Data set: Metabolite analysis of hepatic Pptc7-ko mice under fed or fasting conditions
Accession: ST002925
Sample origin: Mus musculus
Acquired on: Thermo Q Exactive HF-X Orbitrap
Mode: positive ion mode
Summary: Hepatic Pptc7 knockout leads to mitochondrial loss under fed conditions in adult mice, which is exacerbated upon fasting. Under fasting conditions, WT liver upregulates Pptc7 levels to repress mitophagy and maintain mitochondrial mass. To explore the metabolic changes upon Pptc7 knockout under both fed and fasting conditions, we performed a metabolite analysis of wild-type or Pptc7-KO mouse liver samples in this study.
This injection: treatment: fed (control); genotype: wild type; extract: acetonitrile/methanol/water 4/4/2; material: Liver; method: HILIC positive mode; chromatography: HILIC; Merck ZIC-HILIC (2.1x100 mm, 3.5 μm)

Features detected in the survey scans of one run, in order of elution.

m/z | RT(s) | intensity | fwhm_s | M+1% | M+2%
205.082 | 705 | 2.7e5 | 4 | - | -
186.995 | 705 | 2.7e5 | 8 | - | -
262.907 | 705 | 2.5e5 | 5 | - | -
226.084 | 705 | 2.5e5 | 11 | - | -
231.098 | 705 | 2.3e6 | 4 | 11 | -
247.094 | 705 | 1.1e6 | 9 | 11 | -
357.213 | 705 | 1.0e6 | 20 | 19 | -
157.061 | 705 | 7.3e5 | 9 | - | -
108.056 | 705 | 6.6e5 | 9 | - | -
654.186 | 705 | 6.0e5 | 6 | 27 | -
721.507 | 705 | 5.9e5 | 11 | 58 | -
689.211 | 705 | 3.5e5 | 7 | 35 | -
309.129 | 705 | 3.2e5 | 8 | - | -
709.515 | 705 | 3.2e5 | 7 | 19 | -
684.256 | 705 | 3.0e5 | 6 | 22 | -
164.092 | 705 | 2.8e5 | 9 | - | -
314.136 | 705 | 2.7e5 | 5 | - | -
353.119 | 705 | 2.5e5 | 5 | - | -
100.087 | 706 | 2.3e6 | 13 | 5 | -
104.993 | 706 | 1.4e6 | 10 | - | -
111.056 | 706 | 9.6e5 | 3 | - | -
230.248 | 706 | 4.6e5 | 13 | 12 | -
460.269 | 706 | 3.3e5 | 8 | 33 | -
261.418 | 707 | 5.5e5 | 5 | - | -
116.107 | 707 | 4.5e5 | 11 | - | -
260.868 | 707 | 3.5e5 | 5 | - | -
105.043 | 707 | 1.0e6 | 5 | 7 | -
225.016 | 707 | 9.8e5 | 4 | - | -
556.138 | 707 | 9.8e5 | 5 | 21 | 5
283.019 | 707 | 7.5e5 | 5 | - | -
127.039 | 707 | 7.2e5 | 4 | - | -
339.121 | 707 | 4.8e5 | 6 | - | -
278.063 | 707 | 4.8e5 | 4 | - | -
207.005 | 707 | 3.9e5 | 4 | - | -
444.031 | 707 | 3.5e5 | 5 | - | -
148.097 | 707 | 3.3e5 | 10 | - | -
120.081 | 707 | 3.0e5 | 11 | - | -
140.011 | 707 | 2.7e5 | 5 | - | -
429.187 | 708 | 5.7e5 | 4 | 24 | -
249.145 | 708 | 2.6e5 | 4 | 24 | -
473.265 | 708 | 2.6e5 | 13 | 31 | -
213.123 | 708 | 2.5e5 | 10 | - | -
138.058 | 709 | 2.2e6 | 8 | 3 | 3
511.097 | 709 | 1.4e6 | 4 | 16 | -
229.118 | 709 | 1.1e6 | 9 | - | -
120.048 | 709 | 6.5e5 | 7 | - | -
691.063 | 709 | 6.4e5 | 7 | 28 | 45
360.142 | 709 | 4.9e5 | 3 | - | -
286.140 | 709 | 4.4e5 | 5 | - | -
657.124 | 709 | 3.2e5 | 7 | - | -
189.123 | 709 | 3.1e5 | 10 | - | -
360.129 | 710 | 5.6e5 | 4 | 18 | -
673.070 | 710 | 5.5e5 | 5 | 28 | -
212.095 | 710 | 5.1e5 | 6 | - | -
527.070 | 710 | 3.0e5 | 5 | - | -
307.083 | 711 | 3.0e6 | 3 | 23 | -
110.072 | 711 | 2.8e6 | 9 | - | -
744.082 | 711 | 1.2e6 | 4 | 26 | 7
170.092 | 711 | 1.1e6 | 9 | - | -
242.115 | 711 | 7.1e5 | 3 | - | -
484.117 | 711 | 5.9e5 | 5 | 19 | -
199.999 | 711 | 4.1e5 | 6 | - | -
159.088 | 711 | 4.0e5 | 3 | - | -
568.138 | 711 | 3.7e5 | 5 | 28 | -
565.138 | 711 | 2.7e5 | 5 | - | -
134.081 | 711 | 1.2e6 | 3 | - | -
130.086 | 711 | 8.8e5 | 4 | 6 | -
231.170 | 711 | 8.0e5 | 5 | 11 | -
250.051 | 711 | 6.1e5 | 5 | - | -
561.198 | 711 | 4.0e5 | 3 | 28 | -
247.129 | 711 | 4.0e5 | 3 | - | -
707.035 | 711 | 3.6e5 | 5 | 44 | 71
157.074 | 711 | 2.7e5 | 9 | - | -
225.207 | 712 | 6.7e5 | 13 | - | -
471.140 | 712 | 4.8e5 | 4 | 22 | -
241.155 | 712 | 3.2e5 | 11 | - | -
189.160 | 712 | 2.8e5 | 8 | - | -
298.187 | 712 | 2.5e5 | 3 | - | -
689.071 | 713 | 1.3e6 | 3 | 26 | -
673.098 | 713 | 7.5e5 | 3 | 25 | 19
711.054 | 713 | 4.4e5 | 3 | - | -
727.027 | 713 | 5.2e5 | 4 | 24 | 38
96.928 | 714 | 3.5e5 | 3 | - | -
311.102 | 715 | 2.9e5 | 4 | - | -
291.130 | 716 | 2.5e5 | 4 | - | -
214.850 | 718 | 4.6e5 | 12 | - | -
174.896 | 719 | 3.1e6 | 13 | - | -
156.042 | 719 | 1.3e6 | 16 | 7 | -
453.167 | 719 | 9.1e5 | 24 | - | -
176.894 | 719 | 4.7e5 | 13 | - | -
294.929 | 719 | 3.2e5 | 13 | - | -
139.915 | 720 | 3.3e6 | 13 | 2 | -
212.852 | 720 | 2.3e6 | 11 | - | -
394.043 | 720 | 2.2e6 | 6 | 12 | 14
250.884 | 720 | 9.3e5 | 11 | - | -
200.068 | 720 | 8.3e5 | 9 | - | -
292.882 | 720 | 7.3e5 | 8 | - | -
310.829 | 720 | 5.5e5 | 9 | - | -
492.020 | 720 | 5.1e5 | 6 | - | -
392.906 | 720 | 4.3e5 | 9 | - | -
152.022 | 720 | 4.0e5 | 11 | - | -
408.806 | 720 | 3.7e5 | 6 | - | -
472.804 | 720 | 3.4e5 | 6 | - | -
486.837 | 720 | 3.2e5 | 7 | - | -
348.807 | 720 | 3.1e5 | 12 | - | -
446.783 | 720 | 3.0e5 | 8 | 14 | -
582.717 | 720 | 3.0e5 | 7 | 20 | 41
114.893 | 720 | 2.8e5 | 12 | - | -
310.851 | 720 | 2.5e5 | 13 | - | -
96.928 | 720 | 1.2e6 | 7 | - | -
137.044 | 720 | 6.6e5 | 6 | - | -
231.988 | 720 | 4.7e5 | 7 | - | -
220.901 | 720 | 3.4e5 | 6 | - | -
235.150 | 720 | 2.6e5 | 5 | - | -
81.988 | 721 | 1.0e6 | 7 | - | -
112.896 | 721 | 8.2e5 | 9 | - | -
192.907 | 721 | 3.6e5 | 9 | - | -
140.936 | 722 | 8.8e5 | 9 | - | -
122.925 | 722 | 4.3e5 | 10 | - | -
290.883 | 722 | 2.9e6 | 8 | - | -
610.851 | 722 | 2.2e6 | 6 | 15 | 40
372.829 | 722 | 1.8e6 | 7 | - | -
250.051 | 722 | 1.5e6 | 8 | 9 | -
336.890 | 722 | 1.5e6 | 6 | - | -
237.892 | 722 | 1.5e6 | 9 | 4 | 23
238.913 | 722 | 1.4e6 | 7 | - | -
724.802 | 722 | 9.4e5 | 5 | 16 | 56
470.806 | 722 | 8.1e5 | 6 | - | -
335.868 | 722 | 7.8e5 | 8 | - | -
374.827 | 722 | 7.2e5 | 7 | - | -
708.828 | 722 | 6.2e5 | 7 | 19 | 66
334.873 | 722 | 5.6e5 | 8 | - | -
484.794 | 722 | 5.3e5 | 7 | 19 | -
532.845 | 722 | 4.9e5 | 6 | 14 | -
433.846 | 722 | 4.7e5 | 6 | 16 | 35
318.879 | 722 | 4.5e5 | 6 | - | -
544.761 | 722 | 4.5e5 | 8 | - | -
630.825 | 722 | 4.4e5 | 5 | - | -
799.386 | 722 | 4.2e5 | 8 | 60 | 34
582.771 | 722 | 4.1e5 | 6 | - | -
386.817 | 722 | 4.1e5 | 7 | - | -
434.867 | 722 | 3.9e5 | 6 | - | -
666.759 | 722 | 3.7e5 | 6 | - | -
531.824 | 722 | 3.6e5 | 6 | 50 | 43
138.920 | 722 | 3.4e5 | 12 | - | -
806.805 | 722 | 3.1e5 | 5 | - | -
568.782 | 722 | 3.0e5 | 6 | - | -
530.827 | 722 | 2.9e5 | 6 | - | -
822.779 | 722 | 2.8e5 | 5 | - | -
680.694 | 722 | 2.8e5 | 6 | - | -
308.850 | 722 | 2.6e5 | 8 | - | -
778.725 | 722 | 2.6e5 | 6 | - | -
764.738 | 722 | 2.5e5 | 6 | - | -
348.028 | 723 | 5.5e5 | 7 | - | -
141.913 | 723 | 5.1e5 | 13 | - | -
552.809 | 723 | 2.6e5 | 8 | - | -
214.084 | 725 | 8.8e5 | 4 | - | -
454.832 | 725 | 4.5e5 | 8 | - | -
692.854 | 725 | 4.1e5 | 6 | - | -
378.069 | 725 | 3.2e5 | 6 | - | -
320.916 | 725 | 2.8e5 | 9 | - | -
496.900 | 725 | 2.5e6 | 6 | 12 | 29
274.909 | 725 | 1.8e6 | 6 | 4 | 21
594.877 | 725 | 1.1e6 | 6 | 15 | 35
356.855 | 725 | 1.0e6 | 6 | - | -
578.903 | 725 | 9.0e5 | 5 | 17 | 28
438.858 | 725 | 4.2e5 | 5 | - | -
319.895 | 725 | 4.2e5 | 6 | 14 | 25
358.853 | 725 | 2.9e5 | 6 | - | -
536.835 | 725 | 2.8e5 | 5 | - | -
340.881 | 726 | 9.8e5 | 6 | 6 | 21
176.128 | 726 | 5.1e5 | 6 | - | -
676.880 | 726 | 3.3e5 | 5 | - | -
480.926 | 727 | 1.8e6 | 6 | 13 | 24
196.878 | 727 | 8.3e5 | 6 | - | -
221.918 | 727 | 3.1e5 | 7 | - | -
302.944 | 728 | 1.8e6 | 8 | - | -
258.936 | 728 | 1.5e6 | 7 | 6 | 15
422.884 | 728 | 4.5e5 | 6 | - | -
660.906 | 728 | 3.2e5 | 6 | - | -
78.956 | 729 | 1.5e6 | 13 | - | -
324.907 | 729 | 1.5e6 | 7 | 5 | 12
562.930 | 729 | 9.7e5 | 7 | 14 | 22
158.922 | 729 | 9.0e5 | 15 | - | -
161.993 | 729 | 7.0e5 | 11 | - | -
644.933 | 729 | 3.7e5 | 6 | 20 | 26
280.092 | 729 | 3.2e5 | 10 | - | -
504.887 | 729 | 2.9e5 | 5 | - | -
586.890 | 729 | 2.6e5 | 5 | - | -
278.881 | 729 | 2.5e5 | 6 | - | -
464.952 | 729 | 2.5e6 | 6 | 11 | 14
546.956 | 729 | 1.2e6 | 7 | 15 | 17
406.910 | 729 | 6.1e5 | 7 | 10 | 11
123.941 | 729 | 5.9e5 | 10 | - | -
488.914 | 729 | 3.9e5 | 6 | - | -
303.921 | 729 | 3.3e5 | 7 | - | -
726.936 | 729 | 2.4e5 | 4 | - | -
570.917 | 730 | 3.6e5 | 5 | 13 | 13
710.962 | 730 | 2.9e5 | 5 | 23 | 25
242.962 | 731 | 2.4e6 | 8 | 5 | 7
